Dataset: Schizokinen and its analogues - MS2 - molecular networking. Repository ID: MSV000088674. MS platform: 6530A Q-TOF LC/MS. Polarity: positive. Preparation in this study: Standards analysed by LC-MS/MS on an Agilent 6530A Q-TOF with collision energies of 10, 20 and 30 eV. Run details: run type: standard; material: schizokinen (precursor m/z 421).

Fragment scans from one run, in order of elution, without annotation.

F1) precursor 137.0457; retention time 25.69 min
strong (>30%): 70.0635 120.0744 137.0482

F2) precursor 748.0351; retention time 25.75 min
strong (>30%): 265.9931 675.9681 693.9945
medium (5-30%): 161.9740 297.0104 319.9229 387.9935 450.9255 581.9615 615.9863 635.9385
weak (<5%): 201.1178 543.9651

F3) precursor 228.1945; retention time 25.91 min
strong (>30%): 67.0513 69.0698 109.0979 123.0791
medium (5-30%): 67.0987

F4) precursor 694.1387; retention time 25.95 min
strong (>30%): 183.9740 412.0037 506.0630 600.0951 600.3233 694.1313
medium (5-30%): 335.9681 507.0514
weak (<5%): 285.0638

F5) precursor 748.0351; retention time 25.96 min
strong (>30%): 161.0316 337.9254 693.9830
medium (5-30%): 175.9863 308.9506 340.0913 469.2733 561.9590 563.9644 592.0220 675.9803
weak (<5%): 161.0891 694.9802

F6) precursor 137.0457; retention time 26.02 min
strong (>30%): 137.0448
medium (5-30%): 55.0539

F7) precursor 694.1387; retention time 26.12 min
strong (>30%): 506.0582 600.0978 694.1425
medium (5-30%): 80.9445 215.0189 320.9686 430.0304 507.0477

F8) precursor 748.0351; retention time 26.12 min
strong (>30%): 319.9375 469.9612 561.9833 676.0012 693.9867
medium (5-30%): 236.9517 245.9226 263.2377 450.9523 633.9449 694.9825

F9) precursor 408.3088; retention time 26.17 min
strong (>30%): 95.0383
medium (5-30%): 81.0151 137.0745
weak (<5%): 136.0696

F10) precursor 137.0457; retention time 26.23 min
strong (>30%): 120.0791
medium (5-30%): 119.0329

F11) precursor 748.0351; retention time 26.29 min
strong (>30%): 693.9807
medium (5-30%): 235.9680 348.9668 357.9509 467.9489 500.9694 561.9536 635.9697 675.9605 694.9577
weak (<5%): 297.9294

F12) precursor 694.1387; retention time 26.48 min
strong (>30%): 600.0930 694.1376
medium (5-30%): 412.0118 506.0425 594.1614 601.1606
weak (<5%): 203.0667

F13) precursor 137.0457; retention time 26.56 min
strong (>30%): 137.0443
medium (5-30%): 110.0300 122.0733

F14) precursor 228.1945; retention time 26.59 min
strong (>30%): 81.0695 93.0683 109.0977 135.1126
medium (5-30%): 97.0939
weak (<5%): 95.0863

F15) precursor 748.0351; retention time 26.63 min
strong (>30%): 267.9835 449.9411 561.9831 693.9903 748.0245
medium (5-30%): 328.9519 357.1284 675.9816 695.8058

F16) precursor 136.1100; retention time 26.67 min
strong (>30%): 136.1109
medium (5-30%): 67.0531
weak (<5%): 83.7856

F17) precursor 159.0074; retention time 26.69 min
strong (>30%): 64.9758

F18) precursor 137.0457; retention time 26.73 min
strong (>30%): 137.0440
medium (5-30%): 120.0759

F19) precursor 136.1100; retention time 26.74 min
strong (>30%): 136.1123
medium (5-30%): 94.0387
weak (<5%): 94.1018

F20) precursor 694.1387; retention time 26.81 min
strong (>30%): 506.0565 600.1000
medium (5-30%): 214.0475 320.9771 412.9987

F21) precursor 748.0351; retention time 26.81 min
strong (>30%): 71.0807 184.0413 327.9716 561.9559 675.9676 694.0128
medium (5-30%): 174.9116 184.1060 499.9963 543.9521 563.9727 632.3689 655.9601
weak (<5%): 174.9612 204.0532

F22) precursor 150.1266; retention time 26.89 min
strong (>30%): 132.1019 150.1270
medium (5-30%): 135.1249

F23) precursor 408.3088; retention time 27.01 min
strong (>30%): 81.0142 89.0607 206.1481 250.1712
medium (5-30%): 122.0614 150.0839

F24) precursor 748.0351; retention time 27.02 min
strong (>30%): 319.9313 693.9952
medium (5-30%): 184.9538 225.9284 297.9247 317.9362 338.9224 561.9500 675.9797 676.9699 748.0366
weak (<5%): 367.9294 673.3644 694.9597

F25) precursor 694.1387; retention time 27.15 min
strong (>30%): 506.0620 600.0958 694.1354
medium (5-30%): 353.9714 378.6545
weak (<5%): 275.9888 366.0391

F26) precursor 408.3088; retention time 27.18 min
strong (>30%): 81.0197 136.0732 193.0493
medium (5-30%): 81.9022 94.0214 178.1146 266.1614 279.1410

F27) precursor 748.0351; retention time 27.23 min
strong (>30%): 693.9896 748.0276
medium (5-30%): 89.0578 153.0029 232.9191 367.9924 409.9215 561.9686 655.9620 675.9863
weak (<5%): 551.3177

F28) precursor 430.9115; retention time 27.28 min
strong (>30%): 64.9785
medium (5-30%): 311.2933
weak (<5%): 384.8389

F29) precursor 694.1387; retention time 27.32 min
strong (>30%): 506.0576 600.0896 694.1445
medium (5-30%): 489.0701 692.3302

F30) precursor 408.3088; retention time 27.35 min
strong (>30%): 81.0191
medium (5-30%): 94.0213 137.0758
weak (<5%): 178.1160
